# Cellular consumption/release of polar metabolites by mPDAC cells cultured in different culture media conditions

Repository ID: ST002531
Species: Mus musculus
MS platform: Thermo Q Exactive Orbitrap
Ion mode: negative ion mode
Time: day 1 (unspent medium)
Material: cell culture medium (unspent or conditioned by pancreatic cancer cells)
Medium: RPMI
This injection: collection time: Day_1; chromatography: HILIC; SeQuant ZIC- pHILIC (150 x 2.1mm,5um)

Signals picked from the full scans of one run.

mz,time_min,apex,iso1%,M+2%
252.886,12.39,1.9e5,-,-
240.075,12.39,1.3e5,-,-
335.905,12.39,3.2e4,-,-
247.964,12.39,2.9e4,-,-
168.983,12.39,2.1e4,-,-
136.938,12.39,2.1e4,-,-
630.187,12.39,1.9e4,-,-
314.603,12.39,1.8e4,-,-
353.152,12.41,9.7e4,-,-
370.872,12.41,9.5e4,30,13
169.987,12.41,9.5e4,-,-
243.049,12.41,9.3e4,-,-
147.041,12.41,8.3e4,-,-
78.919,12.41,5.2e4,-,-
115.004,12.41,4.5e4,-,-
362.061,12.41,3.3e4,-,-
299.112,12.41,2.5e4,-,-
157.052,12.41,2.2e4,-,-
76.032,12.41,1.8e4,-,-
313.933,12.43,5.9e4,-,-
184.038,12.43,2.9e4,-,-
653.199,12.43,2.8e4,-,-
413.882,12.43,2.0e4,-,-
297.155,12.43,1.9e4,-,-
335.046,12.43,1.8e4,-,-
378.883,12.43,1.8e4,-,-
631.218,12.45,1.6e5,-,-
285.124,12.45,1.3e5,-,-
315.105,12.45,1.1e5,-,-
94.994,12.45,5.7e4,-,-
255.094,12.45,4.7e4,-,-
630.214,12.45,2.4e4,-,-
256.881,12.45,2.1e4,-,-
288.012,12.45,2.1e4,-,-
448.848,12.45,2.0e4,-,-
159.603,12.45,1.9e4,-,-
76.971,12.47,2.2e5,-,-
311.904,12.47,7.4e4,-,-
203.058,12.47,2.8e4,-,-
293.893,12.47,2.6e4,-,-
154.089,12.47,2.5e4,-,-
171.068,12.47,2.3e4,-,-
633.214,12.47,2.2e4,-,-
466.872,12.47,1.8e4,-,-
233.926,12.49,9.9e4,-,-
414.879,12.49,5.8e4,-,-
222.917,12.49,1.9e4,-,-
428.840,12.49,1.8e4,-,-
264.952,12.49,1.7e4,-,-
292.894,12.51,1.1e5,-,-
210.974,12.51,6.3e4,-,-
330.864,12.51,3.9e4,-,-
189.078,12.51,2.3e4,-,-
485.882,12.51,2.0e4,-,-
209.978,12.51,2.0e4,-,-
206.952,12.51,1.8e4,-,-
210.933,12.53,1.9e5,-,-
254.884,12.53,1.9e5,-,-
270.105,12.53,1.8e5,-,-
90.995,12.53,1.4e5,-,-
264.962,12.53,1.1e5,-,-
336.901,12.53,9.8e4,-,-
332.862,12.53,4.5e4,-,-
342.940,12.53,3.8e4,-,-
263.955,12.53,2.8e4,-,-
562.861,12.53,2.7e4,-,-
236.955,12.53,2.6e4,-,-
275.937,12.53,2.0e4,-,-
286.914,12.55,9.4e4,-,-
288.952,12.55,9.4e4,-,-
290.958,12.55,4.6e4,-,-
212.981,12.55,2.5e4,-,-
368.937,12.55,2.2e4,-,-
127.949,12.55,2.0e4,-,-
444.907,12.55,1.9e4,-,-
159.068,12.55,1.8e4,-,-
145.015,12.55,1.7e4,-,-
340.933,12.57,9.3e4,14,-
234.923,12.57,5.9e4,-,-
188.094,12.57,5.1e4,-,-
228.934,12.57,4.5e4,-,-
287.955,12.57,3.3e4,-,-
350.863,12.57,3.0e4,-,-
156.945,12.57,3.0e4,-,-
172.967,12.57,2.9e4,-,-
135.031,12.57,2.4e4,-,-
253.886,12.57,2.1e4,-,-
170.084,12.57,1.9e4,-,-
116.960,12.57,1.8e4,-,-
406.906,12.59,1.2e5,24,15
247.059,12.59,5.5e4,-,-
366.930,12.59,4.9e4,-,-
162.961,12.59,4.4e4,-,-
302.003,12.59,2.5e4,-,-
662.404,12.59,1.9e4,-,-
255.086,12.61,9.1e4,-,-
484.883,12.61,6.3e4,-,-
265.150,12.61,2.1e4,-,-
384.523,12.61,1.7e4,-,-
135.946,12.63,1.8e5,-,-
137.942,12.63,6.8e4,-,-
158.011,12.63,6.1e4,-,-
78.919,12.63,4.7e4,-,-
534.064,12.63,3.2e4,-,-
320.898,12.63,2.9e4,-,-
351.109,12.63,2.5e4,-,-
339.203,12.63,2.3e4,-,-
86.025,12.63,1.8e4,-,-
456.086,12.65,4.2e4,-,-
189.042,12.65,3.6e4,-,-
260.884,12.65,1.9e4,-,-
374.954,12.65,1.9e4,-,-
135.046,12.67,2.4e4,-,-
144.031,12.67,1.8e4,-,-
426.883,12.69,1.6e5,21,14
274.920,12.69,2.6e4,-,-
865.187,12.69,2.4e4,-,-
504.860,12.69,2.3e4,-,-
156.928,12.69,1.9e4,-,-
254.913,12.71,1.3e5,-,-
94.994,12.71,7.1e4,-,-
97.960,12.71,7.1e4,-,-
374.902,12.71,6.3e4,-,-
192.949,12.71,5.0e4,-,-
408.873,12.71,4.7e4,-,-
373.906,12.71,2.2e4,-,-
335.094,12.71,2.1e4,-,-
138.972,12.73,2.0e5,-,-
118.943,12.73,1.3e5,10,-
176.935,12.73,1.2e5,-,-
175.938,12.73,1.2e5,-,-
272.916,12.73,1.1e5,-,-
218.946,12.73,6.6e4,-,-
158.936,12.73,6.4e4,-,-
196.934,12.73,6.0e4,-,-
96.964,12.73,5.9e4,-,-
254.906,12.73,5.3e4,-,-
195.929,12.73,4.9e4,-,-
452.879,12.73,4.4e4,-,-
216.920,12.73,3.7e4,-,-
176.943,12.73,3.6e4,-,-
224.908,12.73,2.9e4,-,-
296.924,12.73,2.8e4,-,-
356.891,12.73,2.7e4,-,-
79.958,12.73,2.4e4,-,-
335.056,12.73,2.1e4,-,-
217.950,12.73,2.0e4,-,-
253.916,12.75,1.4e5,-,-
89.044,12.75,3.8e4,-,-
336.861,12.75,3.3e4,-,-
159.599,12.75,2.4e4,-,-
218.907,12.75,2.2e4,-,-
96.952,12.75,2.2e4,-,-
553.860,12.75,2.2e4,-,-
159.484,12.75,2.1e4,-,-
180.944,12.75,2.0e4,-,-
295.009,12.77,1.2e5,-,-
90.019,12.77,8.3e4,-,-
197.054,12.77,6.2e4,-,-
260.875,12.77,4.7e4,-,-
238.893,12.77,3.5e4,-,-
197.070,12.77,2.9e4,-,-
423.940,12.77,2.0e4,-,-
377.998,12.79,2.1e5,-,-
302.015,12.79,6.9e4,32,-
173.010,12.79,6.3e4,-,-
159.542,12.79,4.5e4,-,-
372.974,12.79,4.3e4,-,-
238.903,12.79,3.1e4,-,-
310.029,12.79,2.2e4,-,-
753.663,12.79,1.8e4,-,-
134.037,12.81,1.5e5,-,-
456.972,12.81,1.2e5,-,-
272.073,12.81,7.3e4,-,-
294.996,12.81,5.3e4,-,-
394.013,12.81,4.2e4,-,-
455.975,12.81,3.4e4,-,-
534.949,12.81,2.1e4,-,-
81.046,12.81,1.7e4,-,-
90.019,12.83,1.1e5,-,-
195.035,12.83,4.7e4,-,-
172.972,12.83,4.2e4,-,-
303.013,12.83,3.7e4,-,-
178.027,12.83,3.1e4,-,-
662.392,12.83,2.2e4,-,-
181.046,12.83,2.1e4,-,-
340.919,12.83,1.9e4,-,-
138.008,12.83,1.8e4,-,-
81.552,12.83,1.8e4,-,-
82.030,12.83,1.7e4,-,-
194.050,12.85,8.3e4,-,-
348.915,12.85,6.9e4,-,-
316.035,12.85,5.3e4,-,-
115.004,12.85,4.2e4,-,-
166.995,12.85,3.2e4,-,-
111.010,12.85,2.9e4,-,-
865.172,12.85,2.6e4,-,-
133.925,12.85,2.4e4,-,-
350.364,12.85,1.8e4,-,-
167.004,12.85,1.7e4,-,-
211.057,12.87,2.1e5,-,-
252.926,12.87,1.7e5,-,-
94.994,12.87,7.1e4,-,-
214.065,12.87,6.9e4,-,-
330.904,12.87,6.1e4,-,-
175.026,12.89,4.7e4,-,-
94.978,12.91,8.3e4,-,-
237.555,12.91,2.5e4,-,-
629.057,12.91,2.4e4,-,-
172.950,12.93,4.3e4,-,-
171.077,12.93,1.8e4,-,-
501.176,12.95,2.4e4,-,-
86.685,12.95,2.0e4,-,-
74.025,12.95,2.0e4,-,-
180.954,12.95,1.9e4,-,-
170.084,12.95,1.8e4,-,-
112.986,12.95,1.8e4,-,-
240.145,12.95,1.7e4,-,-
668.008,12.97,2.4e4,-,-
294.401,12.97,2.2e4,-,-
104.529,12.97,2.1e4,-,-
136.045,12.99,1.5e5,-,-
172.967,12.99,6.3e4,-,-
237.952,12.99,4.8e4,-,-
172.971,12.99,4.4e4,-,-
388.045,12.99,2.6e4,-,-
335.058,12.99,2.0e4,-,-
91.023,12.99,1.9e4,-,-
310.067,13.01,1.4e5,-,-
334.101,13.05,3.0e4,-,-
383.028,13.05,2.9e4,-,-
315.930,13.05,2.2e4,-,-
211.099,13.05,2.0e4,-,-
87.046,13.05,1.9e4,-,-
391.911,13.07,2.7e4,-,-
159.031,13.07,1.9e4,-,-
127.012,13.09,3.2e4,-,-
553.857,13.09,2.0e4,-,-
154.088,13.09,1.9e4,-,-
154.063,13.11,3.5e4,-,-
343.066,13.11,2.5e4,-,-
135.031,13.11,2.5e4,-,-
157.052,13.11,2.5e4,-,-
234.930,13.11,2.0e4,-,-
350.359,13.11,1.8e4,-,-
172.951,13.13,6.2e4,-,-
77.015,13.13,4.4e4,-,-
159.540,13.13,3.2e4,-,-
159.482,13.13,1.9e4,-,-
215.965,13.15,2.1e4,-,-
96.985,13.17,7.1e4,-,-
107.935,13.17,2.3e4,-,-
123.990,13.17,2.2e4,-,-
335.028,13.17,2.0e4,-,-
196.930,13.17,1.7e4,-,-
149.996,13.17,1.7e4,-,-
159.543,13.19,3.7e4,-,-
241.967,13.19,1.8e4,-,-
255.883,13.21,3.2e4,-,-
147.041,13.21,2.2e4,-,-
94.994,13.23,7.5e4,-,-
115.922,13.23,2.5e4,-,-
350.364,13.23,2.0e4,-,-
435.134,13.23,2.0e4,-,-
217.565,13.23,1.9e4,-,-
366.930,13.23,1.9e4,-,-
396.868,13.25,2.1e4,-,-
125.901,13.25,2.1e4,-,-
162.962,13.27,5.3e4,-,-
467.145,13.27,2.3e4,-,-
480.155,13.29,7.3e4,-,-
254.884,13.32,1.8e5,-,-
154.967,13.32,8.7e4,-,-
115.004,13.32,4.2e4,-,-
134.974,13.32,4.1e4,-,-
224.918,13.32,4.1e4,-,-
212.930,13.32,2.3e4,-,-
77.970,13.32,1.9e4,-,-
489.070,13.34,2.3e4,-,-
264.910,13.34,2.2e4,-,-
486.880,13.34,1.9e4,-,-
242.105,13.34,1.8e4,-,-
156.068,13.34,1.8e4,-,-
196.912,13.34,1.8e4,-,-
485.137,13.36,2.7e4,-,-
485.882,13.36,2.6e4,-,-
426.893,13.36,2.0e4,-,-
94.994,13.38,8.2e4,-,-
398.876,13.38,2.6e4,-,-
312.893,13.38,2.1e4,-,-
499.152,13.38,1.9e4,-,-
252.926,13.40,1.2e5,-,-
348.915,13.40,4.8e4,-,-
172.971,13.40,4.7e4,-,-
553.873,13.40,2.0e4,-,-
121.042,13.40,1.9e4,-,-
163.989,13.40,1.9e4,-,-
252.886,13.42,1.7e5,-,-
118.052,13.42,1.8e4,-,-
286.914,13.44,1.7e5,-,-
411.093,13.44,1.1e5,-,-
468.110,13.44,4.2e4,-,-
118.999,13.44,1.8e4,-,-
302.003,13.44,1.7e4,-,-
430.839,13.44,1.7e4,-,-
164.037,13.46,2.0e4,-,-
662.400,13.46,2.0e4,-,-
94.993,13.48,8.2e4,-,-
228.934,13.48,7.9e4,-,-
87.009,13.48,3.7e4,-,-
638.175,13.48,2.8e4,-,-
362.061,13.48,2.6e4,-,-
234.930,13.48,2.6e4,-,-
159.484,13.48,1.8e4,-,-
159.067,13.48,1.7e4,-,-
292.894,13.50,1.4e5,-,-
166.959,13.50,7.7e4,-,-
172.953,13.50,4.8e4,-,-
335.029,13.50,2.4e4,-,-
420.857,13.50,2.1e4,-,-
137.988,13.50,1.8e4,-,-
370.872,13.52,9.2e4,33,-
137.942,13.52,5.0e4,-,-
78.919,13.52,4.5e4,-,-
330.864,13.52,4.5e4,-,-
294.906,13.52,2.9e4,-,-
364.892,13.52,2.6e4,-,-
104.004,13.52,2.4e4,-,-
133.034,13.52,1.8e4,-,-
406.906,13.54,1.5e5,-,-
206.952,13.54,3.1e4,-,-
227.131,13.54,1.9e4,-,-
358.883,13.56,2.7e4,-,-
428.840,13.56,1.9e4,-,-
220.938,13.58,3.6e4,-,-
154.088,13.58,2.0e4,-,-
354.881,13.58,2.0e4,-,-
235.923,13.58,1.8e4,-,-
484.883,13.60,9.7e4,-,-
332.862,13.60,4.9e4,-,-
270.937,13.60,3.6e4,-,-
89.044,13.60,2.9e4,-,-
474.846,13.60,2.9e4,-,-
139.977,13.60,1.9e4,-,-
172.982,13.60,1.8e4,-,-
173.010,13.60,1.8e4,-,-
221.156,13.60,1.7e4,-,-
80.917,13.62,5.3e4,-,-
115.004,13.62,4.0e4,-,-
562.862,13.62,3.6e4,41,-
337.901,13.62,2.6e4,-,-
180.959,13.62,1.9e4,-,-
414.879,13.64,4.9e4,24,-
172.971,13.66,4.3e4,-,-
159.547,13.66,3.7e4,-,-
287.914,13.66,3.5e4,-,-
189.078,13.66,2.4e4,-,-
297.920,13.66,2.0e4,-,-
241.059,13.68,6.7e4,-,-
424.066,13.68,2.5e4,-,-
408.903,13.68,2.2e4,-,-
335.059,13.68,2.1e4,-,-
159.605,13.68,1.9e4,-,-
498.832,13.68,1.7e4,-,-
288.911,13.70,7.1e4,-,-
94.973,13.70,4.8e4,-,-
172.967,13.70,4.8e4,-,-
412.095,13.70,2.7e4,-,-
172.937,13.70,2.3e4,-,-
135.946,13.72,1.1e5,-,-
94.994,13.72,1.1e5,-,-
209.936,13.72,7.0e4,-,-
407.905,13.72,3.5e4,-,-
170.084,13.72,2.0e4,-,-
96.985,13.74,7.0e4,-,-
314.850,13.74,2.9e4,-,-
204.915,13.74,2.7e4,-,-
372.868,13.74,2.5e4,-,-
466.872,13.74,2.3e4,-,-
257.926,13.74,2.1e4,-,-
127.949,13.74,1.9e4,-,-
388.895,13.74,1.8e4,-,-
298.916,13.76,5.9e4,-,-
140.920,13.76,3.5e4,-,-
320.898,13.76,3.4e4,-,-
317.851,13.76,3.4e4,-,-
104.004,13.76,2.8e4,-,-
332.899,13.76,2.5e4,-,-
172.971,13.78,5.4e4,-,-
194.941,13.78,3.9e4,-,-
638.177,13.78,2.8e4,-,-
199.009,13.78,2.1e4,-,-
175.063,13.78,1.9e4,-,-
265.150,13.78,1.8e4,-,-
211.933,13.80,3.0e4,-,-
253.885,13.80,2.2e4,-,-
256.881,13.80,1.9e4,-,-
312.852,13.82,3.6e4,-,-
178.055,13.82,2.3e4,-,-
293.893,13.84,3.3e4,-,-
